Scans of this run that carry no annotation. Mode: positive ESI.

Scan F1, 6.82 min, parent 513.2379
1. 513.2381 | 100
2. 463.7716 | 28
3. 463.2764 | 16
4. 449.2380 | 19
5. 341.7843 | 14
6. 283.2617 | 15
7. 281.0604 | 35
8. 265.2658 | 18
9. 265.0435 | 26
10. 263.0448 | 48
11. 233.1851 | 22
12. 158.9649 | 15
13. 145.0185 | 19
14. 133.0870 | 15

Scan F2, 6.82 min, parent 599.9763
1. 599.9761 | 47
2. 581.2985 | 30
3. 566.6666 | 20
4. 566.3331 | 26
5. 565.9996 | 100
6. 551.8301 | 20
7. 551.3281 | 61
8. 451.2335 | 23
9. 320.2547 | 91
10. 251.0735 | 21
11. 236.0797 | 18
12. 207.0553 | 22
13. 177.1116 | 18
14. 121.0663 | 18

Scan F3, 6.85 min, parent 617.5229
1. 615.9929 | 9
2. 615.6617 | 11
3. 615.3276 | 11
4. 614.9837 | 22
5. 614.6530 | 22
6. 573.8339 | 9
7. 540.0098 | 14
8. 415.9639 | 9
9. 407.1969 | 8
10. 363.1735 | 8
11. 321.2582 | 36
12. 320.2560 | 100
13. 144.0719 | 12
14. 133.0882 | 8

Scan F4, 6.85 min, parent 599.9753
1. 599.9780 | 49
2. 566.6619 | 31
3. 566.3348 | 31
4. 565.9903 | 100
5. 551.8304 | 19
6. 551.3287 | 31
7. 539.2351 | 14
8. 320.2553 | 20
9. 247.2037 | 17
10. 233.0691 | 21
11. 177.1133 | 16
12. 165.0934 | 22
13. 133.0907 | 15
14. 121.0675 | 17

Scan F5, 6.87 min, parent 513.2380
1. 513.2376 | 100
2. 496.2546 | 6
3. 495.1481 | 7
4. 467.6894 | 6
5. 463.2812 | 11
6. 452.7847 | 9
7. 451.2254 | 7
8. 380.2279 | 6
9. 339.2964 | 7
10. 251.0724 | 8
11. 233.0721 | 6
12. 136.0609 | 6
13. 133.0856 | 11
14. 122.0626 | 6

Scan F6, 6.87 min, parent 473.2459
1. 446.7140 | 23
2. 305.1520 | 24
3. 243.0579 | 30
4. 242.0682 | 25
5. 241.0630 | 100
6. 239.0448 | 33
7. 224.0587 | 23
8. 213.0679 | 29
9. 205.0900 | 31
10. 197.0352 | 73
11. 186.0459 | 26
12. 185.0356 | 29
13. 182.0126 | 25
14. 136.0584 | 68

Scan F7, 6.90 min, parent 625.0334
1. 625.0313 | 85
2. 623.0308 | 39
3. 622.6938 | 4
4. 622.0276 | 100
5. 558.0197 | 7
6. 540.0055 | 15
7. 477.9914 | 9
8. 475.9945 | 5
9. 455.9870 | 4
10. 451.2288 | 7
11. 393.9724 | 6
12. 331.9536 | 5
13. 247.2018 | 5
14. 133.0846 | 7

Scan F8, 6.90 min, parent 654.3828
1. 654.3830 | 100
2. 652.3764 | 7
3. 652.0406 | 6
4. 625.3542 | 5
5. 625.0424 | 7
6. 617.3644 | 4
7. 610.3544 | 4
8. 610.0207 | 5
9. 451.2242 | 7
10. 407.2062 | 4
11. 247.2014 | 9
12. 166.0894 | 12
13. 133.0859 | 6
14. 121.0648 | 10

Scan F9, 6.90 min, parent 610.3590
1. 610.3559 | 100
2. 608.6845 | 6
3. 608.3469 | 8
4. 608.0152 | 8
5. 529.2976 | 4
6. 495.2563 | 4
7. 451.2317 | 6
8. 407.2062 | 4
9. 247.2082 | 4
10. 243.1199 | 4
11. 209.1135 | 3
12. 177.1129 | 4
13. 133.0855 | 5
14. 89.0605 | 5

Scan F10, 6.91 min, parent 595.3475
1. 595.3465 | 100
2. 593.6715 | 14
3. 593.3398 | 9
4. 551.3168 | 3
5. 539.2841 | 4
6. 495.2582 | 5
7. 451.2297 | 6
8. 407.2020 | 4
9. 331.1709 | 4
10. 247.2064 | 7
11. 243.1226 | 6
12. 177.1135 | 4
13. 133.0858 | 7
14. 124.0791 | 3

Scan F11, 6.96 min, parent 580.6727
1. 580.6695 | 100
2. 578.6614 | 20
3. 536.6429 | 13
4. 451.2330 | 7
5. 407.1964 | 9
6. 375.2009 | 7
7. 349.1883 | 6
8. 302.1430 | 10
9. 301.1385 | 22
10. 247.2064 | 10
11. 233.0720 | 12
12. 177.1126 | 10
13. 144.0772 | 8
14. 133.0841 | 11

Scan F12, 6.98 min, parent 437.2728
1. 437.2673 | 6
2. 234.1957 | 16
3. 233.1918 | 44
4. 215.1796 | 10
5. 206.0904 | 18
6. 205.0881 | 100
7. 191.1056 | 6
8. 177.1270 | 7
9. 177.0934 | 11
10. 175.1486 | 7
11. 149.0965 | 4
12. 146.0748 | 4
13. 121.1028 | 4
14. 105.0722 | 4

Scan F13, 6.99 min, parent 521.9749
1. 521.9731 | 100
2. 520.3081 | 28
3. 519.9682 | 33
4. 495.2636 | 22
5. 447.2543 | 27
6. 429.2408 | 27
7. 327.2894 | 78
8. 301.1464 | 18
9. 251.0871 | 20
10. 218.1177 | 19
11. 195.0041 | 63
12. 176.9948 | 60
13. 160.0431 | 19
14. 133.0861 | 24

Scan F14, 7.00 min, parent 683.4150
1. 683.4137 | 100
2. 681.4457 | 2
3. 681.3950 | 2
4. 680.9130 | 1
5. 617.3777 | 1
6. 507.2820 | 1
7. 451.2343 | 1
8. 419.2195 | 1
9. 407.2083 | 2
10. 291.2352 | 2
11. 247.2060 | 2
12. 177.1131 | 2
13. 133.0858 | 2
14. 121.0644 | 2

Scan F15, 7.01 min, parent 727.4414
1. 727.4413 | 100
2. 724.4226 | 3
3. 690.9220 | 2
4. 683.4319 | 3
5. 661.9086 | 2
6. 661.4061 | 4
7. 448.2880 | 3
8. 447.2848 | 2
9. 396.7892 | 2
10. 247.2063 | 4
11. 177.1147 | 2
12. 147.0815 | 5
13. 133.0885 | 6
14. 121.0650 | 3

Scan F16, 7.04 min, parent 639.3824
1. 639.3839 | 100
2. 636.8663 | 5
3. 636.3926 | 4
4. 620.3316 | 6
5. 574.3282 | 5
6. 495.2531 | 6
7. 407.2050 | 4
8. 361.2805 | 4
9. 301.1402 | 4
10. 271.1610 | 4
11. 177.1135 | 5
12. 149.0921 | 4
13. 144.0759 | 6
14. 102.0668 | 6

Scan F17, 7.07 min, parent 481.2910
1. 481.2929 | 100
2. 479.2725 | 5
3. 451.2230 | 6
4. 332.2303 | 4
5. 331.2688 | 4
6. 331.2238 | 23
7. 327.2838 | 6
8. 300.0337 | 4
9. 239.1651 | 4
10. 183.1206 | 4
11. 155.0108 | 5
12. 135.0825 | 5
13. 121.0666 | 4
14. 105.0691 | 4

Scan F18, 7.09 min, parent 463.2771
1. 376.2037 | 63
2. 353.1932 | 63
3. 337.1571 | 89
4. 278.1522 | 66
5. 272.1639 | 74
6. 255.0789 | 68
7. 251.0784 | 76
8. 243.1190 | 66
9. 227.1458 | 70
10. 217.0617 | 100
11. 171.0690 | 71
12. 155.0861 | 64
13. 127.0416 | 76
14. 96.0546 | 72

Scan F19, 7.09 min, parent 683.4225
1. 683.4308 | 100
2. 646.8764 | 1
3. 597.3339 | 2
4. 519.8027 | 1
5. 488.4817 | 1
6. 451.2331 | 1
7. 407.2131 | 2
8. 375.2481 | 1
9. 341.3134 | 2
10. 325.2116 | 1
11. 311.1993 | 1
12. 183.0991 | 2
13. 171.0618 | 1
14. 166.0882 | 2

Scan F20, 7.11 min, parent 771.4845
1. 771.4846 | 100
2. 758.3447 | 1
3. 705.9250 | 1
4. 685.3724 | 1
5. 642.1066 | 1
6. 587.3564 | 1
7. 516.3226 | 1
8. 465.3268 | 1
9. 419.2338 | 1
10. 347.1860 | 1
11. 301.1380 | 1
12. 263.0293 | 1
13. 152.1074 | 1
14. 120.0805 | 1

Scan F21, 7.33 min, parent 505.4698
1. 265.2326 | 16
2. 264.2293 | 100
3. 263.1951 | 4
4. 171.0590 | 4

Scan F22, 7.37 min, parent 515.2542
1. 515.2531 | 100
2. 513.2139 | 1
3. 500.2511 | 1
4. 341.3055 | 3
5. 333.2333 | 1
6. 332.2312 | 3
7. 331.2246 | 14
8. 291.1957 | 2
9. 264.2307 | 1
10. 242.2504 | 2
11. 223.0518 | 2
12. 191.1152 | 1
13. 173.0236 | 1
14. 120.0982 | 1

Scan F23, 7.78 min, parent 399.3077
1. 399.3069 | 100
2. 393.0730 | 9
3. 390.0401 | 11
4. 380.2466 | 9
5. 379.3081 | 14
6. 359.2492 | 9
7. 343.2022 | 10
8. 329.2622 | 10
9. 296.2918 | 18
10. 290.9785 | 9
11. 266.2509 | 9
12. 266.1049 | 10
13. 228.0638 | 9
14. 116.1209 | 9

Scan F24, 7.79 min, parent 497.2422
1. 497.2421 | 100
2. 453.2643 | 2
3. 441.3019 | 2
4. 386.2646 | 2
5. 341.8430 | 2
6. 323.1978 | 2
7. 313.2173 | 4
8. 263.0809 | 2
9. 233.0867 | 2
10. 231.0063 | 2
11. 219.1817 | 2
12. 213.1231 | 2
13. 211.0618 | 2
14. 134.9672 | 2

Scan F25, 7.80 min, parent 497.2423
1. 497.2428 | 100
2. 495.2984 | 3
3. 494.5563 | 3
4. 454.2555 | 3
5. 395.4768 | 3
6. 372.2470 | 4
7. 338.0494 | 3
8. 332.2158 | 2
9. 327.2253 | 3
10. 273.1712 | 3
11. 272.1773 | 3
12. 216.0731 | 3
13. 205.0917 | 2
14. 199.1119 | 3

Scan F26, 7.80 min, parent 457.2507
1. 400.2889 | 4
2. 343.2300 | 5
3. 233.1860 | 4
4. 228.0703 | 5
5. 227.0656 | 38
6. 226.0701 | 13
7. 225.0685 | 100
8. 217.1996 | 5
9. 197.0690 | 4
10. 191.1032 | 5
11. 190.1408 | 4
12. 190.1000 | 13
13. 189.1634 | 7
14. 169.0415 | 12

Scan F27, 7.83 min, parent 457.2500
1. 413.3169 | 14
2. 227.0652 | 20
3. 226.0697 | 29
4. 225.0676 | 100
5. 205.0774 | 14
6. 203.1376 | 9
7. 197.0709 | 12
8. 190.1006 | 16
9. 189.1230 | 13
10. 175.0762 | 14
11. 161.0922 | 12
12. 126.0913 | 14
13. 95.0869 | 9
14. 84.0800 | 17

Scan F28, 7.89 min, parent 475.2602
1. 233.1917 | 6
2. 228.0664 | 3
3. 227.0648 | 39
4. 226.0706 | 16
5. 225.0678 | 100
6. 197.0654 | 5
7. 191.1065 | 4
8. 190.1011 | 23
9. 189.0886 | 8
10. 175.0741 | 3
11. 171.0377 | 3
12. 169.0391 | 11
13. 165.1009 | 4

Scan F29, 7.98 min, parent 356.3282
1. 299.2085 | 6
2. 299.1779 | 4
3. 288.2103 | 5
4. 287.2080 | 18
5. 207.2181 | 6
6. 137.1408 | 5
7. 133.1114 | 12
8. 132.1062 | 100
9. 130.0924 | 4
10. 123.1200 | 8
11. 110.1057 | 4
12. 109.1051 | 16
13. 95.0890 | 21
14. 86.0990 | 92

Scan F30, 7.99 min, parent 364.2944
1. 364.2938 | 100
2. 362.3167 | 12
3. 362.1754 | 14
4. 346.2644 | 15
5. 345.2660 | 31
6. 320.2433 | 10
7. 317.2130 | 63
8. 299.1997 | 24
9. 265.2115 | 11
10. 203.1253 | 14
11. 141.0998 | 9
12. 140.9590 | 13
13. 112.0428 | 14
14. 109.1087 | 11

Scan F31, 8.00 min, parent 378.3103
1. 378.3094 | 100
2. 351.2014 | 7
3. 333.1815 | 13
4. 315.1669 | 12
5. 314.1562 | 9
6. 313.1573 | 12
7. 311.1457 | 17
8. 299.1386 | 7
9. 296.1429 | 8
10. 295.1440 | 23
11. 293.1277 | 17
12. 154.0881 | 19
13. 116.9753 | 7
14. 77.0443 | 7

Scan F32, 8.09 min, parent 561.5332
1. 559.4092 | 12
2. 519.2681 | 19
3. 508.7403 | 11
4. 441.1973 | 10
5. 400.8515 | 10
6. 295.2018 | 13
7. 293.2671 | 11
8. 292.2620 | 100
9. 291.2278 | 12
10. 239.0854 | 9
11. 204.9208 | 9
12. 176.9991 | 10
13. 157.1254 | 9
14. 123.1146 | 9

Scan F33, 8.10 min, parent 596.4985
1. 351.2347 | 17
2. 328.2396 | 24
3. 327.2277 | 100
4. 326.2390 | 29
5. 325.2645 | 19
6. 325.2260 | 20
7. 325.2108 | 17
8. 319.2594 | 32
9. 301.1411 | 27
10. 293.1746 | 24
11. 292.2597 | 38
12. 291.1887 | 18
13. 242.9895 | 18
14. 117.0740 | 17

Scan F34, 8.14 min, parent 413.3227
1. 413.3235 | 100
2. 411.2180 | 9
3. 410.4659 | 6
4. 349.3075 | 6
5. 338.8661 | 7
6. 327.2235 | 5
7. 214.2592 | 6
8. 198.1088 | 6
9. 157.9987 | 5
10. 123.1105 | 8
11. 122.1086 | 6
12. 95.0840 | 5
13. 90.9742 | 5
14. 80.9481 | 5

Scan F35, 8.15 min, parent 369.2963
1. 369.2971 | 100
2. 329.2007 | 8
3. 328.2371 | 10
4. 327.2276 | 14
5. 324.3267 | 9
6. 324.1275 | 7
7. 299.1925 | 8
8. 261.2242 | 7
9. 255.1647 | 8
10. 194.0586 | 7
11. 167.0145 | 8
12. 123.0528 | 8
13. 107.0592 | 10
14. 104.0690 | 7

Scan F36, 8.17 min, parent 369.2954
1. 369.2945 | 100
2. 335.2151 | 9
3. 328.2309 | 9
4. 327.2250 | 10
5. 324.3203 | 12
6. 323.2117 | 11
7. 311.2834 | 10
8. 269.1420 | 11
9. 255.9559 | 11
10. 253.9467 | 9
11. 240.9299 | 9
12. 203.1120 | 12
13. 110.1104 | 9
14. 105.0671 | 11

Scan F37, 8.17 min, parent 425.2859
1. 425.2846 | 100
2. 344.8372 | 5
3. 335.1714 | 5
4. 324.3263 | 8
5. 298.8607 | 5
6. 271.2398 | 6
7. 252.9972 | 5
8. 216.1488 | 5
9. 211.0471 | 5
10. 156.0059 | 5
11. 140.0722 | 5
12. 139.0483 | 7
13. 123.0946 | 5
14. 119.0850 | 5

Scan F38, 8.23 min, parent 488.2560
1. 488.2591 | 8
2. 268.0638 | 8
3. 228.0676 | 10
4. 227.1070 | 7
5. 227.0654 | 28
6. 226.0742 | 9
7. 226.0358 | 9
8. 225.0679 | 100
9. 190.0994 | 15
10. 185.0357 | 8
11. 182.0570 | 8
12. 175.0736 | 12
13. 169.0451 | 8
14. 164.1056 | 7

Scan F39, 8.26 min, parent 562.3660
1. 562.3657 | 83
2. 560.4224 | 40
3. 559.4198 | 73
4. 559.1118 | 14
5. 559.0742 | 16
6. 448.2709 | 18
7. 447.2708 | 30
8. 446.2652 | 100
9. 369.3325 | 29
10. 205.1429 | 18
11. 195.0036 | 55
12. 182.0705 | 14
13. 140.0700 | 24
14. 115.0310 | 14

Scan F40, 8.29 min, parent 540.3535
1. 540.3533 | 100
2. 537.3481 | 8
3. 497.2759 | 11
4. 369.3334 | 23
5. 311.2942 | 10
6. 301.1541 | 9
7. 291.2124 | 9
8. 267.0526 | 8
9. 256.2650 | 10
10. 187.1129 | 8
11. 177.1154 | 8
12. 164.9247 | 12
13. 155.0135 | 10
14. 115.0736 | 8

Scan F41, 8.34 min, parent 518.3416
1. 518.3428 | 100
2. 516.3940 | 25
3. 516.2628 | 21
4. 515.3962 | 24
5. 515.2501 | 15
6. 343.2268 | 14
7. 264.9388 | 15
8. 251.0440 | 21
9. 211.1080 | 14
10. 199.1006 | 14
11. 191.0739 | 14
12. 186.0241 | 16
13. 141.0835 | 14
14. 83.0851 | 15

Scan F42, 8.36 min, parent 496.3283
1. 496.3279 | 100
2. 494.3345 | 10
3. 476.2664 | 7
4. 382.2044 | 7
5. 368.1431 | 8
6. 309.1166 | 8
7. 294.0729 | 8
8. 261.0573 | 8
9. 227.1042 | 8
10. 219.1111 | 7
11. 179.1372 | 7
12. 148.1304 | 8
13. 119.0179 | 7
14. 89.0607 | 8

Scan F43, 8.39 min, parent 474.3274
1. 474.3282 | 100
2. 472.3751 | 14
3. 471.4439 | 12
4. 471.3759 | 15
5. 471.3307 | 18
6. 414.2918 | 16
7. 363.1800 | 22
8. 308.1125 | 12
9. 307.1577 | 13
10. 307.1202 | 47
11. 252.0568 | 19
12. 251.0502 | 34
13. 225.0754 | 11
14. 218.9427 | 16

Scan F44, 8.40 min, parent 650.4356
1. 650.4329 | 100
2. 648.4885 | 34
3. 647.4859 | 27
4. 550.3277 | 12
5. 373.2403 | 12
6. 361.2198 | 18
7. 329.1794 | 13
8. 327.2268 | 21
9. 312.1804 | 13
10. 311.1756 | 18
11. 302.2190 | 19
12. 301.2177 | 41
13. 293.2154 | 17
14. 108.0886 | 15

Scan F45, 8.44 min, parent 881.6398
1. 881.6399 | 100
2. 877.6961 | 4
3. 843.3950 | 3
4. 745.8177 | 3
5. 582.1967 | 3
6. 577.4863 | 3
7. 519.2650 | 3
8. 420.0813 | 3
9. 405.2211 | 3
10. 345.3015 | 3
11. 271.2347 | 3
12. 155.0238 | 3
13. 101.1001 | 3
14. 83.0838 | 3

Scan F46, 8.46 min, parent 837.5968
1. 837.5978 | 100
2. 835.5201 | 2
3. 833.6533 | 2
4. 799.8041 | 2
5. 716.3074 | 2
6. 562.3748 | 3
7. 537.3488 | 2
8. 488.3067 | 2
9. 482.8617 | 2
10. 455.3093 | 2
11. 313.2750 | 2
12. 299.2613 | 3
13. 133.0882 | 2
14. 97.1067 | 2

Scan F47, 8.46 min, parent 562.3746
1. 562.3738 | 100
2. 560.4356 | 15
3. 560.3741 | 12
4. 560.1368 | 62
5. 559.7896 | 8
6. 559.4166 | 18
7. 559.1337 | 77
8. 558.3372 | 8
9. 301.2179 | 9
10. 293.2066 | 9
11. 285.0570 | 9
12. 244.0794 | 8
13. 177.1647 | 8
14. 129.0576 | 9

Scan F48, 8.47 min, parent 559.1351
1. 559.1369 | 100
2. 392.3203 | 5
3. 377.2208 | 5
4. 357.0650 | 5
5. 351.2717 | 5
6. 302.2208 | 7
7. 301.2144 | 26
8. 286.2531 | 5
9. 286.0327 | 5
10. 227.0385 | 6
11. 223.1601 | 5
12. 223.0636 | 16
13. 119.0147 | 5
14. 89.0645 | 6

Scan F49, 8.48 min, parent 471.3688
1. 471.3685 | 100
2. 469.3062 | 7
3. 468.3487 | 7
4. 377.2185 | 9
5. 375.2135 | 8
6. 369.2725 | 8
7. 340.8582 | 7
8. 309.1823 | 7
9. 307.1095 | 16
10. 300.1815 | 7
11. 251.0537 | 11
12. 235.9658 | 9
13. 231.1807 | 7
14. 168.0634 | 7

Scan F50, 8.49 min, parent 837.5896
1. 837.5900 | 100
2. 811.4587 | 2
3. 590.0244 | 2
4. 571.1859 | 2
5. 497.1135 | 2
6. 438.5122 | 2
7. 395.1089 | 2
8. 286.2530 | 2
9. 271.2039 | 2
10. 240.9163 | 2
11. 177.1074 | 2
12. 169.0967 | 2
13. 145.1202 | 2
14. 133.0937 | 2

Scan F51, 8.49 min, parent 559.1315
1. 559.1310 | 100
2. 557.3750 | 14
3. 541.8964 | 11
4. 513.1887 | 11
5. 390.7428 | 12
6. 327.2306 | 17
7. 301.2155 | 53
8. 240.9230 | 13
9. 218.9472 | 11
10. 191.0353 | 10
11. 162.9977 | 11
12. 153.0456 | 11
13. 115.0394 | 11
14. 90.9704 | 10

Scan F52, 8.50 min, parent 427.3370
1. 427.3404 | 100
2. 424.4954 | 12
3. 411.3371 | 11
4. 326.2476 | 14
5. 306.0760 | 15
6. 255.0535 | 12
7. 225.0594 | 15
8. 213.1229 | 13
9. 205.1257 | 14
10. 160.0791 | 13
11. 153.0898 | 11
12. 145.0398 | 11
13. 123.1123 | 12
14. 100.0744 | 12

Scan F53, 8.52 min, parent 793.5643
1. 793.5651 | 100
2. 789.6169 | 1
3. 788.1682 | 1
4. 723.3892 | 1
5. 666.2020 | 1
6. 524.4867 | 1
7. 521.2638 | 1
8. 495.4442 | 1
9. 407.3317 | 1
10. 406.3304 | 1
11. 371.2391 | 1
12. 255.0538 | 1
13. 145.1190 | 1
14. 126.1350 | 1

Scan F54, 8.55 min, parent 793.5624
1. 793.5638 | 100
2. 765.5017 | 4
3. 622.5382 | 4
4. 585.1099 | 4
5. 438.4876 | 4
6. 428.3148 | 4
7. 427.2094 | 4
8. 407.3320 | 6
9. 406.3362 | 6
10. 378.8577 | 4
11. 301.1301 | 4
12. 299.2736 | 4
13. 168.1082 | 4
14. 87.0620 | 4

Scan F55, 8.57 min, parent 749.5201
1. 749.5195 | 100
2. 746.4904 | 1
3. 714.6566 | 1
4. 645.5479 | 1
5. 627.1945 | 1
6. 498.9077 | 2
7. 479.1225 | 1
8. 437.1864 | 1
9. 428.3105 | 1
10. 420.2493 | 1
11. 354.2058 | 1
12. 338.8649 | 1
13. 175.1221 | 1
14. 89.0615 | 1

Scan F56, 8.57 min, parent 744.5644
1. 744.5629 | 100
2. 608.6642 | 23
3. 429.3508 | 23
4. 414.2824 | 25
5. 347.2404 | 25
6. 302.2762 | 31
7. 301.1609 | 22
8. 257.2504 | 35
9. 221.1426 | 24
10. 177.1642 | 22
11. 177.1017 | 52
12. 145.1192 | 28
13. 133.0807 | 30
14. 89.0563 | 61

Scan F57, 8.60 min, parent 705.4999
1. 705.5034 | 100
2. 703.3854 | 1
3. 556.4799 | 1
4. 521.6243 | 1
5. 440.2525 | 1
6. 424.0129 | 1
7. 414.2681 | 1
8. 381.2960 | 1
9. 353.1850 | 1
10. 351.2451 | 1
11. 345.2341 | 1
12. 327.2189 | 2
13. 321.2331 | 1
14. 146.1245 | 1

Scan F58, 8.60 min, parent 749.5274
1. 749.5283 | 100
2. 747.5934 | 7
3. 458.7794 | 5
4. 393.3099 | 9
5. 392.3074 | 8
6. 388.6658 | 5
7. 381.2914 | 7
8. 367.2802 | 7
9. 352.2479 | 7
10. 238.1242 | 5
11. 173.1093 | 6
12. 161.0472 | 5
13. 156.9440 | 5
14. 136.0599 | 5

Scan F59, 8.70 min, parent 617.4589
1. 617.4597 | 100
2. 558.0190 | 2
3. 540.0070 | 3
4. 506.7877 | 1
5. 481.3777 | 1
6. 477.9909 | 2
7. 475.9802 | 1
8. 455.9853 | 1
9. 331.9505 | 2
10. 315.2256 | 1
11. 162.9116 | 1
12. 138.0517 | 1
13. 133.0595 | 1
14. 122.0604 | 1

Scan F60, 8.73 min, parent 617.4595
1. 617.4602 | 100
2. 596.0521 | 2
3. 558.0142 | 4
4. 540.0005 | 3
5. 429.2209 | 2
6. 418.8766 | 2
7. 415.9724 | 3
8. 338.1092 | 3
9. 337.1010 | 2
10. 321.2423 | 3
11. 309.9419 | 2
12. 300.8817 | 2
13. 184.8864 | 4
14. 83.0833 | 2

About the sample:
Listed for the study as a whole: Staphylococcus aureus, Staphylococcus haemolyticus, Acinetobacter pittii, Pantoea conspicua
Acquired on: maXis
Study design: Bacterial isolates from the International Space Station were extracted with 50% methanol and profiled by C18 LC-MS/MS in positive mode. The study pairs metabolomic data with metagenomes of each isolate. Runs include isolate samples, solvent and resuspension buffer blanks.
Material: bacterial isolate extract
Method: C18 reversed phase, positive mode, maXis Impact
Extract: 50% methanol
Data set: Metabolome vs Metagenome Project
MassIVE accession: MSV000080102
